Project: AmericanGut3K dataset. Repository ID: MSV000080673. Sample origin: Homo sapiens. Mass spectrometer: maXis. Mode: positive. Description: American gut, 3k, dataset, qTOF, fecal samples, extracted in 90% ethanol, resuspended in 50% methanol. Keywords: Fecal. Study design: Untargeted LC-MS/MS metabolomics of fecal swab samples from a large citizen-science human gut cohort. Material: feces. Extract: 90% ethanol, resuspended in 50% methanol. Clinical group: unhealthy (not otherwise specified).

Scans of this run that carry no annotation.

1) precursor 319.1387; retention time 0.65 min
major, > 10 % at m/z 276.9826 319.1373.
minor, ≤ 10 % at m/z 129.1015 130.0363 157.1416 162.0557 171.1428 206.9800 214.0505 218.0269 219.8753 225.0223 228.1232 235.9697 253.9714 269.0544 272.8611 274.1550.

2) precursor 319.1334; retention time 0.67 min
major, > 10 % at m/z 134.9929 164.9839 319.1372.
minor, ≤ 10 % at m/z 79.0517 101.1036 151.0909 157.0492 159.0357 162.0554 176.1118 186.1494 215.1383 254.9446 273.0805 276.0139 293.9868 300.1055 301.1729.

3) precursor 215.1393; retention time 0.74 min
major, > 10 % at m/z 116.0351 116.0687.
minor, ≤ 10 % at m/z 123.0838 130.0486 131.9270 133.9268 158.9246 164.9965 181.1183 197.0935 198.0808.

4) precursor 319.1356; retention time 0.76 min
major, > 10 % at m/z 319.1340.
minor, ≤ 10 % at m/z 166.0239 166.0880 169.0611 172.1457 189.1262 200.0890 224.0359 248.0280 250.9388 279.1008 280.0049 285.9044 294.9809 301.1364 307.8872 317.1178.

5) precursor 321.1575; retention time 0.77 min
major, > 10 % at m/z 139.1391 150.0029 158.0772 166.0822 246.9914 274.9712 319.1355.
minor, ≤ 10 % at m/z 135.0475 168.0867 182.0823 193.0490 196.0938 227.0153 263.0441 274.2085 285.8959 301.1587 301.9995.

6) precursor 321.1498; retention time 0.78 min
major, > 10 % at m/z 172.0863 319.1378 321.1495.
minor, ≤ 10 % at m/z 100.0744 120.0807 137.0542 150.0386 158.0851 166.0898 198.1105 203.0796 204.8567 218.1208 231.0701 247.1048 248.1032 263.0027 310.8925.

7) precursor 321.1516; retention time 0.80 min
major, > 10 % at m/z 166.0844 316.0678 319.1344 321.1536.
minor, ≤ 10 % at m/z 144.9576 146.0884 147.0094 170.9971 176.1033 189.0206 202.0941 219.0533 236.9654 244.0980 245.0299 274.9533 276.0969 299.0370.

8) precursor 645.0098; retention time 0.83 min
major, > 10 % at m/z 218.0383 243.8871 290.0051 315.0367 315.8280 420.9612 440.9117 459.1206 459.2547 487.0530 490.3870 505.6148 518.0090 541.8529 603.1297 608.2007 613.0219 641.4382.

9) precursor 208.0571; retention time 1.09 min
major, > 10 % at m/z 103.0368 146.0602 147.0628.
minor, ≤ 10 % at m/z 117.0596 118.0643 128.0521 187.9373 190.0518.

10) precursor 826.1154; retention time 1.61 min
major, > 10 % at m/z 188.0711 205.0968 471.5378 474.5038 477.9828 517.7248 586.9984 621.9752 622.0271 623.0262.
minor, ≤ 10 % at m/z 204.9789 287.9528 291.9452 365.9226 506.3783 623.8934 655.3907 768.0085.

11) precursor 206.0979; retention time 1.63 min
major, > 10 % at m/z 144.0814 146.0598 188.0695.
minor, ≤ 10 % at m/z 118.0640 132.0780 147.0622 170.0592 189.0755 206.0945.

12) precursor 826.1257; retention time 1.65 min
major, > 10 % at m/z 143.0731 188.0701 205.0968 539.9974 622.0328 623.0376.
minor, ≤ 10 % at m/z 269.9408 287.9460 315.9901 406.8994 475.9149 478.9732 489.5674 594.7974 635.6915 674.1158 734.9161 775.2290.

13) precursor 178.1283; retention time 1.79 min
major, > 10 % at m/z 83.0446 91.0547 104.0556 119.0487 131.0027 137.9606 144.0317 149.0126 157.9752 160.0043 167.0253 172.9536 174.9978.

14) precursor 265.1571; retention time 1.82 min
major, > 10 % at m/z 165.1035 171.9762 185.0111 265.1563.
minor, ≤ 10 % at m/z 123.0913 132.9768 136.0673 151.0815 171.0028 183.0172 184.0969 186.0740 242.9039.

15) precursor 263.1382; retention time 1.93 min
major, > 10 % at m/z 261.1312 263.1393.
minor, ≤ 10 % at m/z 86.0988 132.1018 133.0308 144.0613 178.0921 178.9051 187.1477 190.1333 205.9285 218.0835 225.0255 226.0639 227.8346 238.9349 244.1487 260.9677.

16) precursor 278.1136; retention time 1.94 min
major, > 10 % at m/z 105.0303 120.0855 132.0827 138.0450 179.1035 185.0609 195.1012 201.9362 203.0065 215.0833 245.1272 260.0530 262.0778 262.1100 274.9148 275.1098 276.0680 276.1117.

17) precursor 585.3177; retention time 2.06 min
major, > 10 % at m/z 221.9937 243.0875 270.9659 359.1006 368.1731 385.2069 386.2115 565.5538 585.3177.
minor, ≤ 10 % at m/z 93.0459 209.0316 224.0627 259.1208 277.1042 285.0996 285.1344 297.1411 336.0553.

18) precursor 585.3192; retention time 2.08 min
major, > 10 % at m/z 368.1761 467.2081 585.3185.
minor, ≤ 10 % at m/z 147.0788 163.0399 201.1114 211.0640 213.0280 287.1967 323.0543 340.0844 366.1189 371.1859 385.2052 386.1858 425.1870 547.2677 549.2918.

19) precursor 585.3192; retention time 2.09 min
major, > 10 % at m/z 257.1093 385.1996 585.3168.
minor, ≤ 10 % at m/z 219.0539 240.0718 288.0817 368.1804 369.1679 386.2097 409.9907 426.2035 439.2171 454.0963 456.0070 456.5264 467.2147 504.0905 525.1843.

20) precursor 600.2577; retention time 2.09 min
major, > 10 % at m/z 315.0666 583.2279 600.2606.
minor, ≤ 10 % at m/z 109.0785 186.0360 197.0797 214.0481 226.0754 231.0448 299.0207 326.0758 335.1144 350.1033 356.0760 410.1487 414.1474 440.1303 478.4193.

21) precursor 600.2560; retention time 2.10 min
major, > 10 % at m/z 600.2548.
minor, ≤ 10 % at m/z 160.9810 173.0401 188.0179 209.0391 214.0154 236.0686 241.0587 268.0423 301.0475 337.2123 338.4094 358.9599 415.1505 418.0103 496.1577 497.1854 598.2634.

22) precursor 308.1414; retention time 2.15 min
major, > 10 % at m/z 87.0981 102.0887 118.1089 119.1191 120.9591 121.0875 165.0860 177.0757 184.1018 188.0025 208.0697 225.0303 243.0059 245.0556 287.0649 289.0662 306.0906 308.1438.

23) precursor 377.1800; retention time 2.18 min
major, > 10 % at m/z 311.2179 341.1522 377.1780.
minor, ≤ 10 % at m/z 84.0800 88.0387 102.0885 105.0412 120.0453 137.0325 149.0067 160.9925 167.0217 168.0270 183.0724 265.0624 327.0760 334.1410 375.1603.

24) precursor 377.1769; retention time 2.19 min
major, > 10 % at m/z 135.9007 149.0085 188.0657 233.0747 240.9996 241.0534 375.1610 377.1755.
minor, ≤ 10 % at m/z 113.9492 136.0723 186.1634 199.0701 199.0978 203.7756 217.1171 230.1040 254.1110 260.1167.

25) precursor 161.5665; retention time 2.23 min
major, > 10 % at m/z 113.0231 117.0386 119.0008 126.0435 135.0513 139.0507 148.0560.
minor, ≤ 10 % at m/z 142.9874 145.0160.

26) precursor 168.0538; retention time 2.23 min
major, > 10 % at m/z 104.0293 148.0605 168.0562.
minor, ≤ 10 % at m/z 84.9564 89.0570 102.9683 139.0454 140.0337 144.0014 151.0089 157.0162 159.9930 162.0033.

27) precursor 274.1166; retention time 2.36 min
major, > 10 % at m/z 86.0945 136.0790 169.0748 185.0727 187.0867 215.0822 216.0842 272.1661.
minor, ≤ 10 % at m/z 133.0324 147.0808 155.1060 159.0891 162.9864 180.0817 211.0833 256.0475 264.1504 268.0406.

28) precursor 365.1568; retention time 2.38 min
major, > 10 % at m/z 363.1623 365.1565.
minor, ≤ 10 % at m/z 182.0817 305.1514.

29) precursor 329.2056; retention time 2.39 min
major, > 10 % at m/z 89.0591 133.0852 177.1116 327.2014.
minor, ≤ 10 % at m/z 90.0613 134.0887 221.1368 239.1481 283.1752.

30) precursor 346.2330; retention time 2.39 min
major, > 10 % at m/z 89.0588 133.0854 177.1119 327.2013 328.2048.
minor, ≤ 10 % at m/z 134.0890 221.1387 329.2058 344.2317.

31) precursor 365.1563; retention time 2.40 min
major, > 10 % at m/z 305.1561 363.1623 365.1593.

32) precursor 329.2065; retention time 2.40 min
major, > 10 % at m/z 89.0587 133.0852 134.0891 177.1110 327.2010.
minor, ≤ 10 % at m/z 90.0628 221.1349 239.1477 283.1724.

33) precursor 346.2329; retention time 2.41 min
major, > 10 % at m/z 89.0587 133.0852 177.1119 327.2016 328.2039.
minor, ≤ 10 % at m/z 134.0892 329.2057 344.2279.

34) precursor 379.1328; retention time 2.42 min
major, > 10 % at m/z 319.1357 377.1414 379.1356.
minor, ≤ 10 % at m/z 320.1422.

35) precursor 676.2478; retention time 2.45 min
major, > 10 % at m/z 366.1411 674.2548 676.2530.
minor, ≤ 10 % at m/z 128.0676 207.9499 258.0261 261.1333 274.1553 295.0307 317.0514 323.0038 332.1505 430.1392 512.9155 519.2687 538.1827 543.5642 657.0546.

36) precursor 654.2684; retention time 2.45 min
major, > 10 % at m/z 367.1182 378.1495 393.1595 651.3173 654.2622.
minor, ≤ 10 % at m/z 81.0310 197.0444 200.0354 255.0989 269.1118 337.1534 372.0912 392.9911 406.1425 425.0543 511.0795 554.2662 559.0873.

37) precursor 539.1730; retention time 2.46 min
major, > 10 % at m/z 239.0889 250.9863 298.9986 419.2303 539.1711.
minor, ≤ 10 % at m/z 98.0302 166.1374 219.0444 245.0978 255.1036 262.1690 301.1250 313.1554 315.1114 340.1687 391.4793 442.0532 536.2565.

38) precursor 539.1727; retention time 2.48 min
major, > 10 % at m/z 112.0776 387.1925 419.2227 501.0312 537.2201 539.1718.
minor, ≤ 10 % at m/z 185.9489 239.0395 242.0663 277.0951 310.1374 312.1557 459.2153 478.0085 486.2317 500.0330 509.3343 537.2573.

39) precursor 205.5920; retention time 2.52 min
major, > 10 % at m/z 126.0418 139.0514 148.0562 161.0668 163.0273 181.0349 183.0776 189.0486.
minor, ≤ 10 % at m/z 89.0580 107.0355 135.0677 145.0202 149.0269 151.0273 171.9921 184.0829 185.0745 188.0715.

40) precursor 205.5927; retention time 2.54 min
major, > 10 % at m/z 126.0406 145.0162 161.0634 163.0282 183.0778 189.0420.
minor, ≤ 10 % at m/z 124.9986 139.0486 144.9050 148.0577 156.8080 160.1027 163.0610 174.0728 181.0355 189.9986 191.0051 204.0789.

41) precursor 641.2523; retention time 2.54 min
major, > 10 % at m/z 89.0594 133.0855 156.0106 371.2278 372.2317.
minor, ≤ 10 % at m/z 177.1120 271.0313.

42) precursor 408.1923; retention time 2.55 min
major, > 10 % at m/z 349.1830 408.1922.
minor, ≤ 10 % at m/z 350.1895.

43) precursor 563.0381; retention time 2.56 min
major, > 10 % at m/z 293.0131 294.0165 311.0237.
minor, ≤ 10 % at m/z 201.1253 271.0336 295.0102 363.0130 481.2662 482.2670.

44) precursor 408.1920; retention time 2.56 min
major, > 10 % at m/z 349.1843 408.1921.
minor, ≤ 10 % at m/z 350.1875.

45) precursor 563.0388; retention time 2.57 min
major, > 10 % at m/z 293.0147 294.0132 481.2563.
minor, ≤ 10 % at m/z 271.0317 295.0093 482.2711.

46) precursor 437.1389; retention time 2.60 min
major, > 10 % at m/z 320.1951 437.1370.
minor, ≤ 10 % at m/z 172.0785 177.0423 179.1029 210.1122 213.1274 242.1031 254.1061 266.0760 270.1108 318.0998 341.1842 363.1743 401.9909 419.0624 435.1544 435.2098.

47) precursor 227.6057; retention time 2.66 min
major, > 10 % at m/z 89.0570 145.0161 148.0571 161.0651 163.0286 181.0380 183.0789 189.0401 196.0848 205.0913 207.0545 209.1169.
minor, ≤ 10 % at m/z 101.0042 124.9900 133.0136 205.0383 206.0865 225.0596.

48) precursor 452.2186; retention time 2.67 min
major, > 10 % at m/z 393.2091 452.2193.
minor, ≤ 10 % at m/z 394.2141.

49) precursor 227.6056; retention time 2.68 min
major, > 10 % at m/z 77.0085 118.9189 137.0151 148.0546 149.0969 161.0629 163.0294 181.0375 183.0768 187.0200 189.0378 199.1916 205.0202 205.0933 206.0872 207.0112 207.0536 225.0724.

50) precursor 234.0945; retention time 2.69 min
major, > 10 % at m/z 139.0512 147.0352 155.0438 161.0614 163.0266 174.0755 183.0792 205.0924 234.0950.
minor, ≤ 10 % at m/z 126.0424 137.0623 138.0329 175.0814 182.0590 205.0171 207.0570 219.0821 226.0214.

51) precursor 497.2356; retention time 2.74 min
major, > 10 % at m/z 497.2349.
minor, ≤ 10 % at m/z 121.0593 173.1255 188.1078 207.1081 212.0784 245.0149 260.1753 261.1098 265.1024 278.1534 296.0380 316.1364 383.1887 411.0961 448.1358 495.2404 495.6918.

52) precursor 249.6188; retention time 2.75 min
major, > 10 % at m/z 139.0519 145.0172 161.0642 163.0271 174.0731 183.0788 189.0436 205.0900 207.0542 227.1042 233.0706.
minor, ≤ 10 % at m/z 89.0595 126.0429 142.9999 181.0411 196.0860 218.1033 225.0656.

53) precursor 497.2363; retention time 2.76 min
major, > 10 % at m/z 495.2413 497.2361.
minor, ≤ 10 % at m/z 437.2357.

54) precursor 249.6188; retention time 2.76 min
major, > 10 % at m/z 145.0167 161.0650 163.0275 174.0754 183.0768 189.0448 196.0876 205.0918 207.0550 227.1032 233.0717.
minor, ≤ 10 % at m/z 130.0495 139.0524 161.1304 181.0366 228.1060 237.0674 247.1257.

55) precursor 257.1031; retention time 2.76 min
major, > 10 % at m/z 89.0612 133.0167 138.0360 147.0339 148.0600 160.0439 161.0648 174.0645 182.0638 183.0645 196.0878 204.0726 205.0122 205.0907 233.0697 235.0912 240.1929 257.1041.

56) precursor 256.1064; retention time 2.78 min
major, > 10 % at m/z 147.0402 161.0638 203.0780 205.0898 227.1054 256.1085.
minor, ≤ 10 % at m/z 133.0191 139.0519 146.0433 148.0534 159.0457 160.0426 168.0569 182.0600 194.0085 195.0560 205.0132 207.0575.

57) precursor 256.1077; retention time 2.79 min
major, > 10 % at m/z 137.0119 139.0510 148.0516 154.0740 155.0481 161.0639 168.0569 183.0803 184.0763 196.0876 205.0907 228.1099 234.0888 244.1137 256.1052.
minor, ≤ 10 % at m/z 207.0551 226.0934 229.9955.

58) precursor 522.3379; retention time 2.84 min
major, > 10 % at m/z 89.0589 133.0853 177.1115 503.3059 504.3093 520.3332.
minor, ≤ 10 % at m/z 221.1374 265.1647 505.3113 522.3391.

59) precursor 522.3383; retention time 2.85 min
major, > 10 % at m/z 89.0588 133.0854 177.1117 503.3060 504.3097 520.3331.
minor, ≤ 10 % at m/z 221.1378 505.3134 522.3391.

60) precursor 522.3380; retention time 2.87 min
major, > 10 % at m/z 89.0588 133.0853 177.1110 503.3066 504.3086 520.3316.
minor, ≤ 10 % at m/z 221.1370 265.1632 505.3113 522.3396.

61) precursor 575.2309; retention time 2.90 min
major, > 10 % at m/z 517.2201 572.3154 575.2292.
minor, ≤ 10 % at m/z 195.0846 195.1064 279.0031 300.2080 325.1306 376.0393 380.2175 405.4487 415.6529 477.1549 513.1796 555.2060 572.2025 573.1985 573.3331.

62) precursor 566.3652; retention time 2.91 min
major, > 10 % at m/z 89.0589 133.0854 177.1117 547.3324 548.3348 564.3594.
minor, ≤ 10 % at m/z 221.1382 566.3640.

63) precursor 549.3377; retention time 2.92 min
major, > 10 % at m/z 89.0589 133.0851 177.1117 221.1377 547.3321.
minor, ≤ 10 % at m/z 87.0426 131.0694 134.0891 178.1139 265.1637 309.1907 327.2009 353.2169 503.3074 549.3376.

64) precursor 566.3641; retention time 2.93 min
major, > 10 % at m/z 89.0587 133.0855 177.1114 547.3317 548.3351 564.3589.
minor, ≤ 10 % at m/z 566.3656.

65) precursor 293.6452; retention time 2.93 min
major, > 10 % at m/z 145.0171 161.0634 163.0284 174.0723 181.0393 183.0785 189.0437 196.0837 207.0528 218.0969 225.0604 227.1048 233.0696 249.1187 251.0796 271.1296 277.0943.
minor, ≤ 10 % at m/z 272.1344.

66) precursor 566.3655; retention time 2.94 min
major, > 10 % at m/z 89.0589 133.0856 177.1115 547.3322 548.3341 564.3588.
minor, ≤ 10 % at m/z 221.1387 566.3656.

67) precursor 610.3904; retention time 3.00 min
major, > 10 % at m/z 89.0589 133.0853 177.1117 591.3589 592.3618 608.3851.
minor, ≤ 10 % at m/z 610.3903.

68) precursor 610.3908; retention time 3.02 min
major, > 10 % at m/z 89.0586 133.0853 177.1113 591.3593 592.3617 608.3851.
minor, ≤ 10 % at m/z 610.3918.

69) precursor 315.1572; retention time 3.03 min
major, > 10 % at m/z 315.1564.
minor, ≤ 10 % at m/z 89.0593 133.0834 144.0774 145.0179 163.0263 177.1125 183.0789 205.0925 207.0536 210.1164 218.0975 233.0646 240.1077 251.0737 288.0305 293.1434 307.1734.

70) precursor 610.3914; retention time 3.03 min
major, > 10 % at m/z 89.0593 133.0852 591.3578 592.3636 608.3852.
minor, ≤ 10 % at m/z 134.0900 177.1119 610.3892.

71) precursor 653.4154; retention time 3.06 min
major, > 10 % at m/z 89.0589 133.0855 177.1118 635.3839 636.3882 653.4147.
minor, ≤ 10 % at m/z 87.0423 117.0920 131.0686 134.0878 175.0959 178.1141 221.1376 637.3913.

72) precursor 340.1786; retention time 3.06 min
major, > 10 % at m/z 340.1785.
minor, ≤ 10 % at m/z 89.0592 133.0845 166.0888 173.0878 177.1148 187.0744 197.1050 228.0540 232.1260 252.0891 307.1387 321.2371 337.1666 337.6712 338.1702 338.6693.

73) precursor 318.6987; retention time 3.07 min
major, > 10 % at m/z 80.0538 89.0587 102.0661 124.0809 133.0855 155.0986 177.1115.
minor, ≤ 10 % at m/z 87.0424 134.0899 146.0929 199.1261 221.1375.

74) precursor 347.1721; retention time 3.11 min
major, > 10 % at m/z 295.0960 347.1696.
minor, ≤ 10 % at m/z 134.0921 205.0894 217.0764 228.0741 229.1468 234.0789 267.1217 277.0918 291.1761 299.0776 313.1073 325.1071 327.0834 328.8482 329.1070 345.1573.
